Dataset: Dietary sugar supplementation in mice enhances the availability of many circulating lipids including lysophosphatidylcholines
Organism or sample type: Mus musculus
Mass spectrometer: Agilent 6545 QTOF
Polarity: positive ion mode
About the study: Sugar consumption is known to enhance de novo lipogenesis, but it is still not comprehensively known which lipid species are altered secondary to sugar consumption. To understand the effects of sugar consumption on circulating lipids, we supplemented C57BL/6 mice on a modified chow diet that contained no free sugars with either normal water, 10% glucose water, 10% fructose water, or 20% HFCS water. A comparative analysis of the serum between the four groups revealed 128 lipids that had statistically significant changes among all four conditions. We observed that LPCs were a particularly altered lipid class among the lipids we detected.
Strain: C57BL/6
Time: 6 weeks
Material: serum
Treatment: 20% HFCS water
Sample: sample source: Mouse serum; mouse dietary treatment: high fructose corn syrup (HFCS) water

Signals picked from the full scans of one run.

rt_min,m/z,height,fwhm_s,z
24.43,207.2,1.8e3,6,1
24.43,836.7,9.6e2,3,-
24.43,737.7,6.1e2,6,-
24.43,274.3,6.0e2,6,-
24.43,792.6,4.3e2,36,-
24.43,913.8,3.6e2,3,-
24.43,205.2,2.1e3,6,1
24.43,299.3,9.7e2,8,-
24.43,1315.2,8.6e2,4,1
24.43,249.3,7.2e2,8,-
24.43,301.3,4.8e2,6,-
24.43,970.9,3.4e2,3,-
24.44,165.2,2.4e3,6,1
24.44,179.2,2.0e3,6,-
24.44,313.3,1.7e3,6,1
24.44,173.1,7.9e2,7,-
24.44,234.2,7.4e2,5,-
24.44,327.3,5.8e2,8,-
24.44,255.2,5.7e2,8,-
24.44,647.6,5.1e2,5,1
24.45,273.3,2.6e3,7,-
24.45,235.2,1.2e3,7,-
24.45,285.3,1.1e3,7,1
24.45,187.1,1.0e3,5,-
24.45,271.2,9.5e2,6,-
24.45,241.2,4.4e2,5,-
24.45,736.7,3.6e2,6,-
24.46,1320.2,1.9e3,9,1
24.46,159.1,1.4e3,7,-
24.46,150.1,1.0e3,5,-
24.46,248.2,8.6e2,6,-
24.47,563.5,8.4e2,5,-
24.47,204.2,5.8e2,8,-
24.48,810.8,5.6e2,4,-
24.48,367.3,7.6e2,12,-
24.48,537.5,4.8e2,5,-
24.48,565.6,3.9e2,5,-
24.51,972.9,4.1e2,2,-
24.52,1017.0,2.2e3,11,-
24.52,880.8,1.1e3,6,-
24.53,1346.2,1.5e3,5,1
24.53,990.9,1.9e3,11,1
24.53,1043.0,1.3e3,11,-
24.53,937.8,7.5e2,5,-
24.54,961.9,7.4e2,5,-
24.54,696.6,6.4e2,8,-
24.54,723.6,6.3e2,6,1
24.54,950.9,6.2e2,5,-
24.54,914.9,6.0e2,13,1
24.54,911.8,5.4e2,3,1
24.54,990.9,5.2e2,6,-
24.54,701.6,4.8e2,3,-
24.54,440.4,4.6e2,48,-
24.55,1044.0,2.3e3,7,1
24.55,984.9,1.4e3,6,1
24.55,1034.9,9.7e2,5,1
24.55,881.8,6.9e2,6,-
24.55,1055.0,5.1e2,7,1
24.57,1008.9,8.3e2,5,1
24.57,1049.0,3.9e2,4,-
24.57,516.4,3.9e2,5,-
24.58,876.8,9.0e2,2,1
24.58,307.3,4.7e2,5,-
24.58,713.6,8.4e2,6,-
24.58,151.1,6.2e2,7,-
24.58,1022.9,4.1e2,5,-
24.59,714.6,6.5e2,14,-
24.60,850.8,1.1e3,4,1
24.60,1334.2,5.8e2,3,-
24.60,678.5,4.4e2,7,-
24.60,239.2,3.6e2,7,-
24.61,1360.2,9.8e2,3,1
24.61,765.6,4.8e2,15,-
24.62,1335.2,8.6e2,4,-
24.62,744.7,8.6e2,4,1
24.62,478.4,4.1e2,15,-
24.63,972.9,1.9e3,5,1
24.63,1322.2,4.9e2,4,1
24.63,654.6,2.2e3,4,1
24.63,685.6,1.8e3,4,1
24.63,381.4,1.4e3,5,1
24.63,1349.2,6.4e2,4,-
24.63,951.8,5.1e2,4,-
24.63,672.4,3.3e2,18,-
24.64,1336.2,4.6e2,6,1
24.64,925.8,4.3e2,2,-
24.64,482.4,3.3e2,7,-
24.65,283.3,1.5e3,10,-
24.65,281.2,5.8e2,3,-
24.66,902.9,4.2e2,3,-
24.66,263.2,3.5e2,4,-
24.68,711.6,7.6e2,4,1
24.68,858.8,3.6e2,4,-
24.68,832.8,5.2e2,5,1
24.68,941.9,3.7e2,6,-
24.69,974.9,2.5e3,3,1
24.69,948.9,2.3e3,3,1
24.69,895.8,1.5e3,2,1
24.69,869.8,1.0e3,3,1
24.69,529.4,4.2e2,12,-
24.69,502.4,4.0e2,6,-
24.69,213.2,3.4e2,5,-
24.70,591.6,1.5e3,5,1
24.70,1032.0,1.3e3,9,-
24.70,673.6,1.1e3,15,1
24.70,677.6,1.0e3,5,1
24.70,838.8,8.6e2,6,-
24.70,942.9,7.2e2,7,1
24.70,908.9,6.9e2,5,1
24.70,873.8,5.9e2,5,1
24.70,307.3,5.1e2,5,-
24.70,1002.0,4.4e2,3,-
24.70,848.8,4.1e2,3,-
24.70,619.6,3.7e2,4,-
24.71,565.6,1.1e3,6,1
24.72,1057.0,1.1e3,7,1
24.73,1031.0,1.8e3,7,-
24.73,696.7,1.6e3,7,-
24.73,151.1,8.0e2,3,-
24.73,847.8,6.3e2,6,-
24.73,839.8,5.4e2,5,-
24.73,1047.0,3.3e2,4,-
24.73,163.1,1.8e3,4,-
24.74,1006.0,8.8e2,12,-
24.74,191.2,5.7e2,8,-
24.74,1327.2,5.0e2,10,-
24.74,593.6,4.3e2,5,-
24.74,1013.9,4.1e2,4,-
24.74,1012.9,4.0e2,7,-
24.74,367.3,3.8e2,6,-
24.74,301.3,3.4e2,6,-
24.75,233.2,2.1e3,5,-
24.75,271.2,6.5e2,6,-
24.75,173.1,4.9e2,4,-
24.75,220.2,4.5e2,5,-
24.75,932.9,4.1e2,5,-
24.75,194.2,4.0e2,5,-
24.75,249.3,4.0e2,4,-
24.76,287.3,2.6e3,6,1
24.76,203.2,2.5e3,6,-
24.76,217.2,2.3e3,6,1
24.76,165.2,1.4e3,5,-
24.76,299.3,9.4e2,4,-
24.76,285.3,8.9e2,6,-
24.76,255.2,4.2e2,6,-
24.76,394.4,3.8e2,3,-
24.77,229.2,2.5e3,6,1
24.77,189.2,2.4e3,6,1
24.77,261.3,1.1e3,6,-
24.77,737.7,8.8e2,6,1
24.77,159.1,7.8e2,7,-
24.77,1302.2,5.9e2,3,1
24.77,846.8,4.2e2,6,-
24.77,262.3,3.8e2,4,-
24.77,247.2,2.3e3,5,1
24.77,219.2,2.1e3,6,-
24.77,193.2,2.0e3,5,-
24.77,201.2,2.0e3,6,1
24.77,151.1,1.4e3,3,-
24.77,205.2,1.3e3,6,-
24.77,313.3,1.1e3,6,-
24.77,992.9,9.2e2,5,1
24.77,221.2,8.5e2,6,-
24.77,966.9,7.8e2,5,-
24.77,234.2,6.7e2,4,-
24.77,391.3,3.4e2,5,-
24.78,273.3,2.0e3,6,1
24.78,179.2,1.1e3,7,-
24.78,187.1,8.4e2,6,-
24.78,235.2,8.2e2,5,-
24.78,177.2,7.5e2,7,-
24.78,663.5,5.2e2,10,-
24.78,327.3,3.6e2,2,-
24.79,207.2,1.2e3,6,-
24.79,150.1,6.6e2,7,-
24.79,994.9,5.1e2,5,-
24.79,1293.2,4.8e2,5,1
24.79,195.1,3.3e2,5,-
24.80,720.7,1.5e3,9,1
24.80,967.9,6.1e2,5,-
24.82,904.9,1.2e3,7,1
24.82,880.8,3.6e2,4,-
24.83,962.9,3.8e2,3,-
24.85,974.9,2.4e3,5,1
24.85,1298.2,2.0e3,5,1
24.85,878.9,1.5e3,6,1
24.85,429.4,1.5e3,9,1
24.85,515.4,8.2e2,22,-
24.85,1000.9,6.5e2,7,-
24.85,1272.2,5.5e2,3,1
24.86,1045.0,9.3e2,6,1
24.86,1019.0,9.1e2,6,-
24.86,968.9,3.6e2,6,-
24.87,948.9,1.9e3,5,1
24.87,1003.0,9.9e2,2,-
24.87,886.9,3.6e2,3,-
24.88,283.3,1.7e3,16,-
24.88,860.8,1.0e3,5,1
24.88,930.9,6.7e2,6,1
24.88,1001.9,4.2e2,5,-
